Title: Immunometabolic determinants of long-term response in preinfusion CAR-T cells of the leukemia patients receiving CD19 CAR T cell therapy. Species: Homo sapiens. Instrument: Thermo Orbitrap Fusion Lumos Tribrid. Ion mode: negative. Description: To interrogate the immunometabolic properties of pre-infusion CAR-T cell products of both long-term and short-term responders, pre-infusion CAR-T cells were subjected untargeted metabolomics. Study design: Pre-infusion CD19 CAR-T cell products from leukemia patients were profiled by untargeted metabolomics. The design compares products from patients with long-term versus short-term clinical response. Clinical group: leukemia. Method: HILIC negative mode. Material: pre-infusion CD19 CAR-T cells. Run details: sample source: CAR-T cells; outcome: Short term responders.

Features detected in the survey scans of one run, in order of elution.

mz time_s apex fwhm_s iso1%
287.9790 71 9.5e4 11 -
242.1033 71 7.1e4 14 -
88.0150 71 6.5e4 10 -
432.9537 71 6.1e4 14 -
297.1343 71 6.0e4 6 -
323.9610 71 5.2e4 9 -
197.0610 71 4.8e4 3 -
172.0620 71 4.6e4 17 -
187.0611 71 3.9e4 14 -
268.1302 71 3.7e4 9 -
94.0298 71 3.4e4 14 -
156.9985 72 4.9e4 15 -
143.0462 72 4.2e4 27 -
83.0502 72 4.0e4 22 -
126.0560 72 3.4e4 20 -
150.0422 72 3.1e4 14 -
169.0508 72 2.6e4 14 -
116.9724 72 2.5e4 12 -
169.0174 72 1.3e5 10 -
202.0457 72 1.1e5 3 -
221.0306 72 9.3e4 13 -
116.0099 72 9.1e4 9 -
234.9215 72 8.6e4 11 -
202.1088 72 7.2e4 2 -
156.0013 72 7.1e4 140 -
202.0347 72 6.4e4 5 -
118.0298 72 6.2e4 7 -
173.9575 72 5.6e4 14 -
236.9530 72 4.5e4 8 -
314.9280 72 3.7e4 7 -
208.9346 72 3.3e4 10 -
310.1408 72 3.2e4 9 -
215.1031 72 3.2e4 9 -
294.8884 72 3.0e4 5 -
89.0213 72 3.0e4 12 -
198.9545 72 2.9e4 7 -
74.0247 72 2.8e4 15 -
154.9474 73 1.7e5 10 -
233.9242 73 1.3e5 14 -
248.0800 73 1.1e5 4 -
257.9605 73 9.4e4 5 -
174.9546 73 6.2e4 10 -
425.1237 73 6.1e4 15 -
186.9736 73 5.8e4 8 -
135.9480 73 5.7e4 9 -
398.1236 73 5.4e4 10 -
258.9578 73 5.1e4 7 -
316.9821 73 5.0e4 13 -
334.9385 73 4.8e4 6 -
197.9940 73 4.0e4 12 -
202.1218 73 3.7e4 3 -
202.1155 73 3.5e4 8 -
137.0275 73 3.2e4 11 -
213.1136 73 2.7e4 5 -
116.9341 73 1.8e5 5 -
112.9889 73 1.1e5 4 -
136.9912 73 7.6e4 134 -
310.9020 73 6.9e4 14 -
246.9401 73 6.6e4 7 -
280.9974 73 5.8e4 7 -
270.9769 73 4.1e4 4 -
86.0247 73 3.4e4 29 -
292.8914 74 1.6e5 7 -
292.9457 74 1.0e5 11 -
293.8909 74 2.8e4 9 -
202.0581 75 1.0e5 10 -
113.9943 76 9.7e4 7 -
201.6866 76 5.2e4 6 -
124.9914 76 4.7e4 14 -
96.9601 76 3.0e4 21 -
135.9403 76 2.8e4 4 -
135.9392 77 3.3e4 3 -
409.1082 77 3.3e4 3 -
112.9890 78 1.5e5 3 -
125.9289 78 5.1e4 121 -
158.9452 78 4.5e4 10 -
202.1120 78 4.3e4 2 -
101.0244 79 1.7e5 5 -
118.9269 79 1.3e5 20 -
116.0099 79 9.3e4 6 -
116.9321 79 8.3e4 3 -
116.9338 79 1.4e5 4 -
88.0145 79 3.5e4 4 -
112.9932 79 2.5e4 12 -
114.9341 80 2.3e5 126 -
199.0075 81 1.7e5 18 -
112.9896 81 1.4e5 6 -
116.0099 81 8.2e4 3 -
88.0150 81 4.2e4 5 -
135.9393 81 2.6e4 7 -
158.9119 82 1.5e5 134 -
160.9115 82 1.4e5 130 -
207.0118 82 8.4e4 18 -
135.9502 82 6.6e4 14 -
158.9463 82 4.2e4 10 -
158.9476 82 2.8e4 5 -
213.0556 83 2.2e5 3 15
161.0105 83 6.7e4 144 -
114.9898 83 4.4e4 144 -
79.9573 83 3.7e4 19 -
112.9718 83 2.5e4 17 -
202.0611 83 1.8e5 10 -
202.0519 83 6.0e4 6 -
153.9816 83 3.9e4 13 -
115.0401 84 2.5e5 5 -
159.9192 85 3.2e4 24 -
83.0251 86 2.7e5 7 -
116.0099 86 9.4e4 5 -
202.0487 86 3.8e4 6 -
236.1054 86 2.2e5 4 12
356.1716 86 8.4e4 3 -
220.1469 87 4.2e4 4 -
116.9254 87 3.8e4 5 -
115.0037 87 2.6e5 21 -
88.0150 87 4.6e4 10 -
101.0608 88 5.8e4 60 -
180.0339 88 2.9e4 22 -
202.0549 88 5.7e4 4 -
116.0098 89 8.5e4 3 -
124.9840 90 2.1e5 13 -
113.9943 90 1.1e5 21 -
183.0369 90 3.2e4 20 -
201.9069 90 8.2e4 27 -
231.9435 90 3.3e4 19 -
116.9341 91 1.9e5 7 -
112.9824 91 5.8e4 11 -
118.9328 91 4.3e4 86 -
162.9138 91 7.5e4 24 -
241.8988 91 5.4e4 11 -
243.8993 91 4.8e4 8 -
302.0549 91 4.8e4 35 -
124.9840 92 1.9e5 10 -
116.0098 92 8.0e4 2 -
293.9437 92 3.3e4 18 -
71.0138 92 3.2e4 75 -
111.0201 93 1.9e5 11 -
116.9341 93 1.9e5 2 -
214.8797 93 5.2e4 14 -
162.9399 93 5.1e4 19 -
129.0194 93 2.0e5 16 -
277.1443 93 3.5e4 8 -
116.0099 94 8.5e4 4 -
112.9892 95 1.4e5 6 -
131.0350 96 5.8e4 18 -
195.9062 96 3.6e4 32 -
216.8537 96 5.1e4 62 -
243.9167 96 3.4e4 18 -
179.0543 97 5.1e4 34 -
299.2591 97 2.5e4 42 -
372.9718 98 4.6e4 43 -
121.0295 98 2.8e5 2 -
143.9914 98 1.0e5 70 -
202.4753 98 7.5e4 9 -
202.0365 98 4.5e4 7 -
116.0099 99 8.4e4 4 -
112.9827 99 5.4e4 9 -
116.9342 99 2.7e5 11 -
112.9895 99 1.4e5 3 -
114.9492 99 1.1e5 106 -
158.9454 99 5.6e4 11 -
127.8974 99 3.9e4 77 -
85.0065 99 3.7e4 11 -
201.6857 100 7.5e4 16 -
178.2914 100 3.6e4 10 -
159.0663 100 1.9e5 42 -
134.8653 100 3.0e4 54 -
160.8683 100 3.0e4 51 -
272.8832 100 2.7e4 6 -
257.9471 101 4.9e4 137 -
225.1128 101 3.0e4 38 -
173.1183 101 4.2e4 52 -
111.0201 102 1.9e5 6 -
201.9861 102 2.6e4 3 -
285.8880 102 4.5e4 41 -
153.8686 102 2.6e4 39 -
125.9000 103 1.2e5 77 -
202.0598 103 2.3e5 4 -
166.0145 103 9.5e4 49 -
202.0485 103 7.5e4 9 -
159.9425 103 7.1e4 104 -
101.0244 104 2.2e5 27 -
116.0099 104 8.6e4 22 -
201.6826 104 6.2e4 4 -
119.9470 104 8.0e4 74 -
234.9761 104 2.7e4 37 -
112.9893 106 1.5e5 10 -
158.9457 106 5.2e4 12 -
149.9447 106 4.7e4 71 -
116.9342 106 2.6e5 3 -
113.9943 107 1.0e5 6 -
201.6842 107 8.2e4 11 -
202.0448 107 6.0e4 10 -
201.3520 107 4.6e4 14 -
202.1120 107 4.0e4 5 -
272.8831 107 5.9e4 5 -
236.9531 107 4.2e4 7 -
202.1153 107 2.9e4 7 -
94.9806 108 2.4e5 2 -
314.9281 108 3.1e4 54 -
243.1236 108 2.5e4 35 -
